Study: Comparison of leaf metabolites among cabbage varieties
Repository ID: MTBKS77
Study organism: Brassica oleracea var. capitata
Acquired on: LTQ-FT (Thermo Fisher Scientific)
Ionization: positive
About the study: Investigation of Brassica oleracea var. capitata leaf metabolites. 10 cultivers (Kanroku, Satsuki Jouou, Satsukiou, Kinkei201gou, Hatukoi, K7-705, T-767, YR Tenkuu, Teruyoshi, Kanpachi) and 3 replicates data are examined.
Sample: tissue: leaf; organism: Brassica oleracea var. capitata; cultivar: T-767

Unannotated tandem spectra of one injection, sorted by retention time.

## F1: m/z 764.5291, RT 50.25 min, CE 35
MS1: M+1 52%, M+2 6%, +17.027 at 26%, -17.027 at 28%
335.377 (44), 390.297 (32), 489.384 (42), 493.408 (39), 509.047 (42), 513.583 (44), 567.406 (156), 585.377 (999), 622.702 (42), 652.408 (69), 729.445 (238), 746.601 (104), 747.399 (42)

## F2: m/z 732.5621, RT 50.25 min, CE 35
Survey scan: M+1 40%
552.593 (51), 570.385 (999), 714.457 (51)

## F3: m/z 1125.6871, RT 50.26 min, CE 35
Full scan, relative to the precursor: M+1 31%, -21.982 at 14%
995.651 (60), 996.688 (51), 1066.626 (999), 1067.629 (892), 1096.635 (31), 1097.746 (35), 1106.635 (216), 1107.600 (231)

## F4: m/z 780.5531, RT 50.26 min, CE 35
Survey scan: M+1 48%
269.082 (126), 283.034 (182), 333.371 (155), 335.219 (107), 338.276 (124), 379.363 (95), 425.401 (118), 429.254 (168), 431.163 (118), 438.687 (200), 447.039 (85), 473.297 (79), 480.145 (116), 482.588 (111), 483.388 (150), 500.524 (910), 502.379 (722), 505.310 (202), 506.063 (87), 518.624 (134), 520.362 (178), 551.768 (90), 568.483 (76), 585.775 (465), 586.676 (999), 600.109 (235), 607.045 (110), 618.471 (162), 662.653 (199), 663.512 (171), 667.621 (95), 668.944 (87), 682.718 (179), 722.288 (176), 744.550 (126), 745.559 (109)

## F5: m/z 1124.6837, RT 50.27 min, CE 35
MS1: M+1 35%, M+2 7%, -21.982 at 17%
994.627 (39), 995.636 (67), 1038.658 (33), 1065.624 (443), 1066.637 (999), 1096.687 (41), 1105.668 (102), 1106.673 (270)

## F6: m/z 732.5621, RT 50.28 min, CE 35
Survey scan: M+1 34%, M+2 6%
552.479 (86), 570.315 (999)

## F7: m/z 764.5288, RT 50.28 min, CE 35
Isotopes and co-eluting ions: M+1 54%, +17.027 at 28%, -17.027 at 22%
253.220 (34), 335.237 (47), 475.315 (40), 511.462 (50), 515.412 (49), 567.469 (137), 568.301 (40), 585.501 (999), 619.605 (40), 675.564 (33), 705.627 (55), 723.753 (33), 729.394 (151), 737.644 (32), 745.293 (52), 746.313 (58), 747.286 (60)

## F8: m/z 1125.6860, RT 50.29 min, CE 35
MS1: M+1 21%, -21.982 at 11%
995.648 (55), 996.613 (67), 1039.657 (35), 1066.159 (170), 1066.883 (999), 1067.709 (746), 1097.744 (38), 1106.578 (189), 1107.661 (241)

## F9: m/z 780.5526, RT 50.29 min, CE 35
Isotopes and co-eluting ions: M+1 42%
307.252 (117), 328.278 (226), 335.072 (121), 336.381 (239), 343.112 (382), 359.302 (163), 373.895 (133), 391.261 (375), 410.284 (106), 442.903 (268), 476.379 (184), 494.408 (346), 498.159 (570), 500.434 (425), 513.678 (106), 517.966 (642), 520.545 (289), 553.598 (999), 567.644 (289), 568.513 (480), 582.403 (414), 586.352 (638), 587.728 (709), 611.185 (225), 618.256 (451), 650.679 (377), 668.587 (710), 679.970 (123), 685.249 (388), 688.240 (245), 719.294 (195), 721.516 (168), 744.136 (132), 745.039 (153), 747.366 (101), 762.469 (795)

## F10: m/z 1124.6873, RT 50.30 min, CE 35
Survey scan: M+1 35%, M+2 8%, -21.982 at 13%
994.625 (53), 995.587 (68), 1065.645 (708), 1066.620 (999), 1095.570 (30), 1096.644 (41), 1105.712 (158), 1106.650 (252)

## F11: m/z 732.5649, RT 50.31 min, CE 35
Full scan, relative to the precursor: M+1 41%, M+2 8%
552.478 (97), 570.418 (999)

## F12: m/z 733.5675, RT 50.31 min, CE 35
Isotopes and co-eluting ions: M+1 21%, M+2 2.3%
455.437 (32), 535.492 (42), 552.458 (71), 553.645 (118), 570.686 (219), 571.470 (999), 593.538 (33), 612.076 (40), 646.515 (30), 715.777 (39)

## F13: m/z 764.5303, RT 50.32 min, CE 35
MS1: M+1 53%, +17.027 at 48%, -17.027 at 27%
231.247 (38), 335.345 (42), 370.249 (46), 377.335 (48), 380.251 (35), 407.305 (76), 409.927 (40), 418.440 (37), 469.719 (34), 472.153 (32), 474.902 (117), 480.781 (35), 493.571 (59), 505.266 (70), 521.036 (34), 523.510 (33), 567.034 (73), 567.668 (154), 569.605 (40), 571.310 (41), 585.464 (999), 621.335 (36), 623.695 (71), 637.746 (34), 652.428 (82), 693.260 (36), 703.855 (43), 723.744 (54), 729.437 (127), 746.257 (189)

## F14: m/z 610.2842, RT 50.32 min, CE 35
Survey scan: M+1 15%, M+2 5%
195.131 (130), 236.212 (77), 365.272 (134), 366.275 (52), 368.215 (101), 397.254 (999), 398.303 (262), 436.192 (139), 437.219 (31), 448.210 (992), 449.213 (260), 577.298 (215), 578.275 (104), 592.252 (40)

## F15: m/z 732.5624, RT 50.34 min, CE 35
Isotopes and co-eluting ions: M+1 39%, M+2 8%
552.453 (88), 570.347 (999)

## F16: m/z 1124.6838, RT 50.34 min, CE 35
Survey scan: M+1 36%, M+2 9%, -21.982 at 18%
994.613 (61), 995.602 (87), 1037.647 (31), 1038.716 (42), 1065.681 (822), 1066.657 (999), 1096.733 (48), 1105.646 (140), 1106.737 (256)

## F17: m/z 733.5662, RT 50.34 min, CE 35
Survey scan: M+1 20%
507.353 (38), 545.337 (41), 552.715 (35), 553.553 (180), 570.291 (272), 571.473 (999), 592.387 (43), 621.300 (96), 715.507 (159)

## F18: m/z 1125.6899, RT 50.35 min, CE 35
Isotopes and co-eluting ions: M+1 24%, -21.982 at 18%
864.540 (33), 995.667 (86), 996.692 (64), 1039.609 (35), 1066.076 (175), 1066.806 (999), 1067.667 (948), 1096.634 (43), 1106.604 (209), 1107.666 (296)

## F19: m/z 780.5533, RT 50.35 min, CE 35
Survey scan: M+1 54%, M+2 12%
308.379 (237), 313.339 (326), 335.295 (129), 343.214 (138), 345.154 (139), 352.993 (160), 362.131 (480), 420.365 (309), 425.286 (254), 431.115 (183), 482.372 (203), 500.266 (759), 502.391 (951), 504.605 (239), 506.987 (267), 516.422 (380), 518.218 (780), 520.258 (682), 527.192 (174), 548.547 (207), 554.706 (367), 586.588 (714), 587.361 (337), 607.559 (287), 608.901 (286), 616.986 (419), 618.201 (999), 639.443 (204), 658.355 (124), 697.476 (258), 734.306 (295), 737.769 (200), 744.665 (376), 751.998 (255), 761.992 (279), 763.489 (250)

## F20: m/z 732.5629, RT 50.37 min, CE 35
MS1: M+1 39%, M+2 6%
552.422 (76), 570.356 (999)

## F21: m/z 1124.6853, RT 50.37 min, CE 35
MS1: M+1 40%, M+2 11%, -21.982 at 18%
994.578 (46), 995.651 (66), 1038.726 (36), 1065.624 (511), 1066.594 (999), 1096.670 (39), 1105.654 (104), 1106.626 (246)

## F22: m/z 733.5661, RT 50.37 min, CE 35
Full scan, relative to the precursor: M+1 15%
507.200 (64), 533.704 (108), 535.396 (55), 552.912 (65), 553.558 (45), 570.348 (447), 571.408 (999), 615.455 (206), 646.281 (128), 703.497 (69), 715.489 (67), 716.838 (43)

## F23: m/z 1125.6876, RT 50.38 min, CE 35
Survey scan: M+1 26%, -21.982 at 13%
995.577 (73), 996.572 (67), 1038.721 (31), 1039.628 (51), 1066.022 (155), 1066.804 (999), 1067.681 (999), 1096.612 (39), 1097.595 (48), 1106.628 (217), 1107.617 (309)

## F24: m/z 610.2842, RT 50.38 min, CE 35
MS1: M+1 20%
195.052 (142), 236.130 (58), 365.266 (105), 366.305 (58), 368.209 (93), 397.236 (882), 398.290 (304), 436.187 (126), 448.287 (999), 449.275 (292), 577.267 (205), 578.308 (85), 592.303 (35)

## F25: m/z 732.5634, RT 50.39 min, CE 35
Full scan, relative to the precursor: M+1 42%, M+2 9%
552.520 (79), 570.399 (999)

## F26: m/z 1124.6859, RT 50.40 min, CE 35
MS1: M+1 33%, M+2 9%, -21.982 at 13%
994.851 (34), 995.730 (77), 1038.687 (47), 1065.889 (331), 1066.687 (999), 1096.616 (48), 1105.841 (69), 1106.656 (261)

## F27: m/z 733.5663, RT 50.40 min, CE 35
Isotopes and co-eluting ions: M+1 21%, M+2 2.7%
425.163 (53), 533.496 (34), 553.632 (49), 570.568 (170), 571.369 (999), 573.397 (44), 587.665 (52), 592.498 (32), 603.132 (52), 715.113 (75), 715.869 (84)

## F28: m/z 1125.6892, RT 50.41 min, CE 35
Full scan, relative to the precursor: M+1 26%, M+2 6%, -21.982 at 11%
995.718 (53), 996.731 (71), 1038.679 (33), 1039.677 (42), 1065.953 (142), 1066.758 (999), 1067.678 (979), 1096.656 (35), 1097.557 (40), 1106.592 (220), 1107.645 (288)

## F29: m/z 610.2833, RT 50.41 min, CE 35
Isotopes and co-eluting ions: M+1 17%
195.208 (145), 236.179 (65), 365.289 (120), 366.289 (46), 368.199 (116), 397.269 (999), 398.273 (227), 436.136 (138), 437.294 (31), 448.243 (999), 449.248 (254), 577.326 (224), 578.334 (90), 592.329 (37)

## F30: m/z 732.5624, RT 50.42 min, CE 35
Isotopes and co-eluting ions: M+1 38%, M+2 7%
552.497 (90), 570.334 (999)

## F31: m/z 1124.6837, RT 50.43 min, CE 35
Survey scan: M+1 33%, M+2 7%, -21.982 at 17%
994.577 (71), 995.569 (71), 1037.590 (34), 1038.658 (51), 1065.626 (942), 1066.622 (999), 1096.815 (37), 1105.693 (201), 1106.642 (246)

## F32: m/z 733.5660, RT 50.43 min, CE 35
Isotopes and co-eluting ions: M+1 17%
534.221 (42), 552.647 (60), 553.563 (77), 570.625 (259), 571.429 (999), 646.732 (31), 715.493 (192)

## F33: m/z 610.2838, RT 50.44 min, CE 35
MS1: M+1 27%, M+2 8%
195.180 (141), 236.155 (75), 365.223 (99), 366.204 (42), 368.181 (109), 397.277 (999), 398.284 (240), 436.121 (144), 437.191 (37), 448.235 (992), 449.242 (227), 577.292 (238), 578.367 (88), 592.336 (38)

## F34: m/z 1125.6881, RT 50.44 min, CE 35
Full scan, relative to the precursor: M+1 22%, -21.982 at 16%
995.616 (34), 996.638 (57), 1039.656 (40), 1066.625 (432), 1067.649 (999), 1097.638 (36), 1106.637 (81), 1107.648 (256)

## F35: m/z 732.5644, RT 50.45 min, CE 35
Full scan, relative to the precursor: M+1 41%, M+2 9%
552.508 (92), 570.350 (999)

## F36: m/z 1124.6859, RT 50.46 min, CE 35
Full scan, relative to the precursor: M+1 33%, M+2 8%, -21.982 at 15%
994.588 (35), 995.566 (76), 1038.634 (39), 1065.626 (484), 1066.629 (999), 1096.676 (44), 1105.658 (103), 1106.625 (259)

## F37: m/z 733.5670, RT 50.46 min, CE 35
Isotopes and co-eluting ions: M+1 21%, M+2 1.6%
536.391 (32), 553.564 (115), 570.661 (376), 571.480 (999), 612.469 (37)

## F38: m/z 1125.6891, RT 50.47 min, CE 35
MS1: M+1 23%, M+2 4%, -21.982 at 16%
995.648 (68), 996.616 (56), 1066.620 (999), 1067.647 (698), 1096.696 (31), 1106.613 (207), 1107.641 (193)

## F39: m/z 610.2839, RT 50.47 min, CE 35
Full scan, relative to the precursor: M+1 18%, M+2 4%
195.191 (134), 236.141 (77), 365.265 (116), 366.222 (39), 368.200 (103), 397.239 (945), 398.275 (247), 436.197 (129), 437.269 (32), 448.223 (999), 449.230 (241), 577.258 (235), 578.317 (96)

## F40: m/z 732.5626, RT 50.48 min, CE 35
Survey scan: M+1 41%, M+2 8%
552.535 (101), 570.372 (999)
